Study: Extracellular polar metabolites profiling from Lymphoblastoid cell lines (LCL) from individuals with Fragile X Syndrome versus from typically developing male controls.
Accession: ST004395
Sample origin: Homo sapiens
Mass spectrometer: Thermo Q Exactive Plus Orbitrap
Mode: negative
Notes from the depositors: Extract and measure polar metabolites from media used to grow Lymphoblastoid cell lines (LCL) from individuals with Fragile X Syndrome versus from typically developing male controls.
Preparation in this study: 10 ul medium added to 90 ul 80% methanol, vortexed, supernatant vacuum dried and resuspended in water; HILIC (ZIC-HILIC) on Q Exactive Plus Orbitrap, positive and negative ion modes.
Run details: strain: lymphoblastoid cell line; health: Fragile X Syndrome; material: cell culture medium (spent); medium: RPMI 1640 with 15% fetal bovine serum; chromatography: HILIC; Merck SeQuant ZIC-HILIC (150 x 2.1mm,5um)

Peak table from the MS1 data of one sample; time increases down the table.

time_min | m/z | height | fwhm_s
7.97 | 108.055 | 1.3e5 | 10
7.97 | 352.093 | 8.9e4 | 12
7.97 | 151.061 | 8.0e4 | 7
7.97 | 192.911 | 5.6e4 | 16
7.99 | 353.090 | 3.3e5 | 13
7.99 | 212.053 | 1.6e5 | 16
7.99 | 150.055 | 1.0e5 | 19
7.99 | 149.054 | 6.7e4 | 9
7.99 | 488.003 | 6.5e4 | 24
7.99 | 139.014 | 6.4e4 | 6
7.99 | 230.012 | 5.6e4 | 13
7.99 | 307.104 | 5.5e4 | 10
8.00 | 224.053 | 8.6e4 | 13
8.00 | 238.127 | 6.0e4 | 36
8.02 | 217.119 | 1.8e5 | 11
8.02 | 297.039 | 1.6e5 | 14
8.02 | 243.100 | 1.2e5 | 10
8.02 | 144.066 | 9.8e4 | 27
8.02 | 135.066 | 8.6e4 | 11
8.02 | 118.932 | 7.7e4 | 24
8.02 | 223.073 | 7.7e4 | 11
8.02 | 128.071 | 7.4e4 | 40
8.02 | 246.099 | 6.5e4 | 4
8.02 | 141.066 | 5.6e4 | 11
8.02 | 283.030 | 3.3e5 | 24
8.04 | 114.933 | 3.6e5 | 33
8.04 | 484.000 | 2.6e5 | 26
8.04 | 118.926 | 2.5e5 | 31
8.04 | 317.024 | 1.9e5 | 13
8.04 | 283.091 | 1.8e5 | 9
8.04 | 334.126 | 1.3e5 | 11
8.04 | 365.090 | 1.3e5 | 25
8.04 | 247.059 | 1.1e5 | 11
8.04 | 229.988 | 1.1e5 | 13
8.04 | 123.008 | 1.0e5 | 28
8.04 | 103.998 | 7.7e4 | 6
8.04 | 185.111 | 6.5e4 | 9
8.04 | 134.896 | 6.1e4 | 9
8.04 | 229.976 | 5.9e4 | 7
8.04 | 282.065 | 5.7e4 | 16
8.04 | 172.957 | 5.6e4 | 11
8.05 | 283.102 | 1.8e5 | 10
8.05 | 534.219 | 5.3e4 | 17
8.07 | 162.076 | 3.4e5 | 11
8.07 | 114.027 | 3.0e5 | 28
8.07 | 484.999 | 2.7e5 | 26
8.07 | 283.114 | 2.3e5 | 6
8.07 | 359.120 | 2.1e5 | 23
8.07 | 482.999 | 1.6e5 | 24
8.07 | 151.983 | 1.6e5 | 21
8.07 | 361.008 | 1.3e5 | 34
8.07 | 300.039 | 1.1e5 | 41
8.07 | 225.061 | 1.1e5 | 22
8.07 | 370.113 | 8.5e4 | 23
8.07 | 97.057 | 7.0e4 | 7
8.07 | 387.165 | 6.9e4 | 11
8.07 | 277.033 | 5.1e4 | 13
8.07 | 261.979 | 1.6e5 | 25
8.07 | 489.002 | 1.6e5 | 26
8.07 | 417.188 | 8.5e4 | 23
8.07 | 341.040 | 7.8e4 | 10
8.07 | 387.153 | 5.5e4 | 18
8.07 | 364.094 | 5.2e4 | 20
8.09 | 73.028 | 2.7e5 | 40
8.09 | 227.992 | 2.0e5 | 27
8.09 | 256.096 | 1.3e5 | 14
8.09 | 176.038 | 1.3e5 | 17
8.09 | 401.076 | 1.1e5 | 20
8.09 | 169.097 | 1.1e5 | 26
8.09 | 282.034 | 8.0e4 | 24
8.09 | 801.834 | 7.3e4 | 10
8.09 | 155.058 | 7.2e4 | 11
8.09 | 328.117 | 6.7e4 | 13
8.09 | 212.065 | 6.3e4 | 6
8.09 | 221.012 | 6.1e4 | 10
8.09 | 190.035 | 5.1e4 | 7
8.09 | 153.016 | 4.9e4 | 6
8.09 | 349.162 | 4.8e4 | 13
8.11 | 487.000 | 3.8e5 | 24
8.11 | 424.032 | 2.7e5 | 14
8.11 | 111.007 | 2.4e5 | 24
8.11 | 269.088 | 1.7e5 | 17
8.11 | 242.080 | 1.4e5 | 13
8.11 | 326.188 | 1.2e5 | 34
8.11 | 239.140 | 1.1e5 | 61
8.11 | 197.021 | 1.1e5 | 13
8.11 | 228.990 | 1.0e5 | 20
8.11 | 298.102 | 9.7e4 | 5
8.11 | 296.966 | 8.7e4 | 26
8.11 | 76.003 | 7.4e4 | 7
8.11 | 139.003 | 6.4e4 | 23
8.11 | 203.056 | 6.3e4 | 7
8.11 | 103.039 | 6.1e4 | 6
8.11 | 114.030 | 5.6e4 | 6
8.11 | 248.582 | 4.6e4 | 3
8.11 | 306.088 | 4.6e4 | 6
8.12 | 548.173 | 4.3e5 | 21
8.12 | 481.001 | 2.2e5 | 26
8.12 | 339.200 | 1.7e5 | 31
8.12 | 383.065 | 7.3e4 | 21
8.12 | 365.052 | 5.0e4 | 14
8.14 | 83.012 | 3.5e5 | 30
8.14 | 99.007 | 3.2e5 | 34
8.14 | 220.101 | 2.8e5 | 24
8.14 | 141.018 | 1.8e5 | 33
8.14 | 180.059 | 1.8e5 | 24
8.14 | 318.096 | 1.7e5 | 13
8.14 | 147.029 | 1.4e5 | 27
8.14 | 131.090 | 1.3e5 | 128
8.14 | 280.979 | 1.2e5 | 20
8.14 | 268.104 | 1.1e5 | 10
8.14 | 205.052 | 8.6e4 | 27
8.14 | 307.084 | 8.4e4 | 27
8.14 | 88.003 | 7.7e4 | 10
8.14 | 78.958 | 7.7e4 | 16
8.14 | 140.071 | 5.3e4 | 13
8.16 | 399.131 | 4.1e5 | 12
8.16 | 311.169 | 3.4e5 | 31
8.16 | 72.992 | 2.9e5 | 31
8.16 | 97.028 | 2.9e5 | 34
8.16 | 129.018 | 2.8e5 | 30
8.16 | 486.000 | 1.9e5 | 26
8.16 | 177.040 | 1.8e5 | 30
8.16 | 265.148 | 1.5e5 | 20
8.16 | 357.152 | 1.1e5 | 10
8.16 | 385.116 | 1.0e5 | 22
8.16 | 398.135 | 9.8e4 | 13
8.16 | 239.115 | 7.1e4 | 10
8.16 | 88.011 | 6.9e4 | 7
8.16 | 138.019 | 5.8e4 | 14
8.16 | 534.554 | 5.8e4 | 13
8.16 | 299.030 | 5.6e4 | 10
8.16 | 320.029 | 5.3e4 | 7
8.16 | 571.230 | 5.1e4 | 4
8.16 | 227.114 | 4.7e4 | 11
8.16 | 237.124 | 4.0e5 | 40
8.16 | 445.083 | 2.1e5 | 16
8.16 | 367.081 | 1.5e5 | 24
8.16 | 239.064 | 8.7e4 | 9
8.18 | 115.919 | 4.2e5 | 7
8.18 | 95.013 | 4.1e5 | 31
8.18 | 128.053 | 3.4e5 | 7
8.18 | 165.018 | 2.6e5 | 17
8.18 | 110.023 | 2.5e5 | 48
8.18 | 108.038 | 2.3e5 | 20
8.18 | 346.056 | 2.2e5 | 13
8.18 | 159.029 | 2.0e5 | 33
8.18 | 228.089 | 1.9e5 | 16
8.18 | 94.028 | 1.7e5 | 30
8.18 | 72.016 | 1.4e5 | 20
8.18 | 297.153 | 1.3e5 | 27
8.18 | 230.104 | 1.3e5 | 9
8.18 | 242.104 | 1.0e5 | 16
8.18 | 158.071 | 1.0e5 | 7
8.18 | 223.073 | 1.0e5 | 7
8.18 | 197.054 | 9.8e4 | 13
8.18 | 232.083 | 9.7e4 | 9
8.18 | 402.165 | 9.4e4 | 7
8.18 | 252.100 | 9.1e4 | 10
8.18 | 335.095 | 8.3e4 | 11
8.18 | 444.087 | 8.3e4 | 16
8.18 | 267.100 | 8.1e4 | 7
8.18 | 90.043 | 7.3e4 | 13
8.18 | 271.095 | 6.9e4 | 10
8.18 | 264.100 | 6.8e4 | 10
8.18 | 108.044 | 6.8e4 | 9
8.18 | 222.078 | 6.4e4 | 7
8.18 | 403.102 | 6.1e4 | 11
8.18 | 303.982 | 5.9e4 | 11
8.18 | 249.089 | 5.3e4 | 7
8.18 | 267.072 | 4.8e4 | 6
8.18 | 262.094 | 4.6e4 | 3
8.19 | 241.094 | 4.9e4 | 9
8.21 | 187.072 | 2.4e5 | 14
8.21 | 242.960 | 1.5e5 | 14
8.21 | 160.061 | 1.4e5 | 10
8.21 | 322.113 | 1.3e5 | 9
8.21 | 82.953 | 1.3e5 | 33
8.21 | 170.996 | 1.1e5 | 33
8.21 | 205.035 | 9.7e4 | 31
8.21 | 227.064 | 7.0e4 | 6
8.21 | 123.044 | 5.6e4 | 13
8.21 | 357.048 | 4.9e4 | 18
8.21 | 227.104 | 1.1e5 | 22
8.21 | 385.092 | 5.9e4 | 10
8.21 | 466.165 | 5.1e4 | 9
8.23 | 121.028 | 4.0e5 | 216
8.23 | 155.065 | 3.1e5 | 28
8.23 | 111.008 | 2.2e5 | 10
8.23 | 304.978 | 2.1e5 | 14
8.23 | 84.008 | 1.8e5 | 56
8.23 | 225.089 | 1.6e5 | 6
8.23 | 300.120 | 1.5e5 | 16
8.23 | 124.039 | 1.5e5 | 33
8.23 | 554.158 | 1.5e5 | 12
8.23 | 145.070 | 1.5e5 | 7
8.23 | 89.020 | 1.2e5 | 7
8.23 | 237.089 | 1.1e5 | 10
8.23 | 139.050 | 1.1e5 | 24
8.23 | 135.970 | 1.0e5 | 36
8.23 | 304.071 | 1.0e5 | 6
8.23 | 97.057 | 8.8e4 | 10
8.23 | 535.157 | 8.5e4 | 11
8.23 | 281.249 | 8.1e4 | 15
8.23 | 96.984 | 7.7e4 | 14
8.23 | 251.105 | 7.3e4 | 7
8.23 | 244.094 | 6.9e4 | 10
8.23 | 496.167 | 5.3e4 | 10
8.23 | 294.054 | 5.1e4 | 11
8.23 | 253.056 | 5.1e4 | 14
8.23 | 231.099 | 5.0e4 | 6
8.24 | 382.104 | 4.4e5 | 11
8.24 | 555.155 | 3.0e5 | 11
8.25 | 218.067 | 4.3e5 | 13
8.25 | 276.987 | 3.0e5 | 24
8.25 | 115.039 | 2.3e5 | 106
8.25 | 176.071 | 1.2e5 | 31
8.25 | 126.018 | 1.2e5 | 24
8.25 | 115.002 | 8.5e4 | 33
8.25 | 358.047 | 5.6e4 | 18
8.25 | 449.005 | 5.1e4 | 10
8.25 | 390.037 | 5.1e4 | 11
8.25 | 571.150 | 4.6e4 | 10
8.26 | 453.005 | 7.9e4 | 11
8.26 | 451.004 | 6.2e4 | 11
8.28 | 81.044 | 4.3e5 | 63
8.28 | 162.066 | 4.2e5 | 53
8.28 | 82.040 | 3.8e5 | 26
8.28 | 114.018 | 3.3e5 | 8
8.28 | 79.956 | 3.1e5 | 17
8.28 | 267.048 | 2.9e5 | 10
8.28 | 110.035 | 2.8e5 | 43
8.28 | 94.003 | 2.7e5 | 4
8.28 | 481.164 | 2.7e5 | 16
8.28 | 138.066 | 2.3e5 | 8
8.28 | 190.073 | 2.3e5 | 20
8.28 | 152.045 | 2.0e5 | 10
8.28 | 134.071 | 2.0e5 | 11
8.28 | 111.055 | 1.8e5 | 27
8.28 | 178.061 | 1.5e5 | 21
8.28 | 315.101 | 1.5e5 | 12
8.28 | 118.003 | 1.5e5 | 7
8.28 | 138.030 | 1.3e5 | 11
8.28 | 126.055 | 1.3e5 | 33
8.28 | 168.040 | 1.3e5 | 16
8.28 | 199.073 | 1.2e5 | 16
8.28 | 93.044 | 1.2e5 | 26
8.28 | 99.055 | 9.8e4 | 10
8.28 | 460.110 | 8.3e4 | 13
8.28 | 103.998 | 8.3e4 | 14
8.28 | 450.006 | 7.1e4 | 10
8.28 | 432.129 | 5.9e4 | 10
8.28 | 269.116 | 5.6e4 | 11
8.28 | 259.095 | 5.6e4 | 4
8.28 | 240.100 | 5.6e4 | 4
8.28 | 494.168 | 5.4e4 | 10
8.28 | 203.020 | 5.2e4 | 10
8.30 | 123.055 | 4.1e5 | 63
8.30 | 493.120 | 3.2e5 | 13
8.30 | 84.044 | 2.8e5 | 14
8.30 | 495.164 | 2.1e5 | 9
8.30 | 193.035 | 2.0e5 | 18
8.30 | 200.057 | 1.7e5 | 30
8.30 | 356.051 | 1.5e5 | 16
8.30 | 495.116 | 1.2e5 | 16
8.30 | 229.084 | 1.1e5 | 11
8.30 | 226.073 | 1.0e5 | 13
8.30 | 217.072 | 1.0e5 | 17
8.30 | 661.172 | 9.2e4 | 14
8.30 | 135.019 | 9.0e4 | 24
8.30 | 244.084 | 7.7e4 | 17
8.30 | 230.068 | 7.3e4 | 10
8.30 | 334.115 | 7.2e4 | 10
8.30 | 356.150 | 6.3e4 | 17
8.30 | 238.084 | 6.1e4 | 4
8.30 | 457.129 | 6.1e4 | 10
8.30 | 329.087 | 5.8e4 | 17
8.30 | 254.105 | 5.6e4 | 6
8.30 | 227.093 | 5.5e4 | 3
8.30 | 281.116 | 5.1e4 | 4
8.30 | 502.121 | 5.0e4 | 14
8.30 | 228.052 | 4.8e4 | 6
8.31 | 459.170 | 1.6e5 | 14
8.31 | 271.004 | 1.6e5 | 10
8.31 | 627.221 | 5.7e4 | 16
8.33 | 311.110 | 2.7e5 | 11
8.33 | 314.117 | 2.4e5 | 17
8.33 | 291.131 | 2.3e5 | 10
8.33 | 458.126 | 2.1e5 | 8
8.33 | 494.118 | 1.9e5 | 14
8.33 | 290.088 | 1.9e5 | 9
8.33 | 347.051 | 1.8e5 | 11
8.33 | 128.047 | 1.2e5 | 9
8.33 | 257.078 | 1.1e5 | 14
8.33 | 259.057 | 1.0e5 | 10
8.33 | 201.965 | 8.9e4 | 13
8.33 | 381.085 | 5.7e4 | 14
8.33 | 269.249 | 5.4e4 | 6
8.33 | 349.046 | 7.5e4 | 11
8.35 | 333.111 | 4.3e5 | 10
8.35 | 244.987 | 3.9e5 | 15
8.35 | 99.044 | 3.7e5 | 24
8.35 | 96.976 | 2.5e5 | 61
8.35 | 208.984 | 1.5e5 | 10
8.35 | 99.948 | 1.2e5 | 10
8.35 | 164.975 | 1.2e5 | 10
8.35 | 201.996 | 1.2e5 | 11
8.35 | 185.111 | 9.7e4 | 29
8.35 | 332.115 | 8.7e4 | 11
8.35 | 180.992 | 7.0e4 | 10
8.35 | 299.025 | 5.6e4 | 11
8.35 | 396.105 | 4.9e4 | 6
8.35 | 607.228 | 5.2e4 | 11
8.35 | 649.216 | 5.0e4 | 16
8.37 | 108.019 | 3.4e5 | 30
8.37 | 97.039 | 2.4e5 | 60
8.37 | 150.030 | 1.5e5 | 16
8.37 | 160.062 | 1.5e5 | 10
8.37 | 191.019 | 1.4e5 | 17
8.37 | 188.103 | 1.2e5 | 14
8.37 | 205.072 | 1.2e5 | 14
8.37 | 128.029 | 1.1e5 | 10
8.37 | 132.019 | 8.7e4 | 14
8.37 | 278.043 | 8.6e4 | 11
8.37 | 252.100 | 7.9e4 | 4
8.37 | 203.056 | 7.0e4 | 9
8.37 | 189.040 | 6.7e4 | 7
8.37 | 180.077 | 6.6e4 | 9
8.37 | 460.172 | 5.4e4 | 16
8.37 | 231.099 | 5.0e4 | 4
8.37 | 238.073 | 5.0e4 | 7
8.37 | 176.082 | 4.9e4 | 7
8.37 | 233.103 | 4.7e4 | 20
8.40 | 132.922 | 3.1e5 | 14
8.40 | 101.932 | 3.1e5 | 16
8.40 | 116.920 | 2.2e5 | 16
8.40 | 183.986 | 2.1e5 | 11
8.40 | 479.105 | 1.7e5 | 11
8.40 | 145.079 | 1.7e5 | 4
8.40 | 333.035 | 1.4e5 | 13
8.40 | 180.066 | 1.4e5 | 16
8.40 | 128.039 | 1.1e5 | 9
8.40 | 187.097 | 9.9e4 | 50
8.40 | 144.066 | 8.4e4 | 36
8.40 | 137.891 | 7.9e4 | 17
8.40 | 335.031 | 7.3e4 | 9
8.40 | 255.114 | 7.0e4 | 11
8.40 | 97.058 | 7.0e4 | 11
8.40 | 272.078 | 5.9e4 | 30
8.40 | 342.035 | 5.9e4 | 16
8.40 | 293.062 | 5.4e4 | 13
8.40 | 74.992 | 4.8e4 | 6
8.40 | 647.156 | 5.2e4 | 11
8.42 | 204.976 | 1.8e5 | 17
8.42 | 98.938 | 1.6e5 | 13
8.42 | 487.178 | 1.5e5 | 11
8.42 | 98.966 | 1.1e5 | 7
8.42 | 89.020 | 9.0e4 | 20
8.42 | 72.008 | 8.3e4 | 14
8.42 | 445.154 | 8.2e4 | 11
8.42 | 164.071 | 8.0e4 | 16
8.42 | 206.971 | 7.1e4 | 11
8.42 | 224.056 | 5.7e4 | 6
8.42 | 266.088 | 4.9e4 | 13
8.44 | 452.096 | 4.1e5 | 14
8.44 | 111.019 | 2.9e5 | 27
8.44 | 96.008 | 2.6e5 | 50
8.44 | 123.019 | 1.6e5 | 47
8.44 | 138.030 | 1.2e5 | 31
8.44 | 93.044 | 9.8e4 | 11
8.44 | 132.042 | 9.7e4 | 14
8.44 | 319.027 | 8.8e4 | 11
8.44 | 117.918 | 5.5e4 | 9
8.44 | 112.003 | 5.3e4 | 9
8.44 | 145.097 | 5.3e4 | 7
8.44 | 109.076 | 4.9e4 | 23
8.44 | 125.928 | 4.9e4 | 11
8.47 | 188.056 | 2.0e5 | 26
8.47 | 186.981 | 1.7e5 | 11
8.47 | 260.971 | 1.5e5 | 10
8.47 | 467.149 | 1.3e5 | 9
8.47 | 114.038 | 1.2e5 | 13
8.47 | 293.099 | 1.1e5 | 14
8.47 | 154.086 | 9.8e4 | 23
8.47 | 140.045 | 6.8e4 | 9
8.47 | 265.020 | 6.5e4 | 11
8.47 | 112.998 | 5.9e4 | 23
8.47 | 261.073 | 5.2e4 | 14
8.49 | 253.987 | 2.6e5 | 23
8.49 | 230.971 | 7.0e4 | 9
8.49 | 453.133 | 6.9e4 | 7
8.49 | 465.089 | 6.6e4 | 9
8.49 | 123.044 | 6.2e4 | 16
8.49 | 188.093 | 5.1e4 | 9
8.49 | 305.012 | 4.8e4 | 10
8.49 | 149.034 | 4.6e4 | 9
8.50 | 473.163 | 8.7e4 | 10
8.52 | 285.082 | 4.4e5 | 7
8.52 | 216.023 | 3.7e5 | 10
8.52 | 191.986 | 1.1e5 | 19
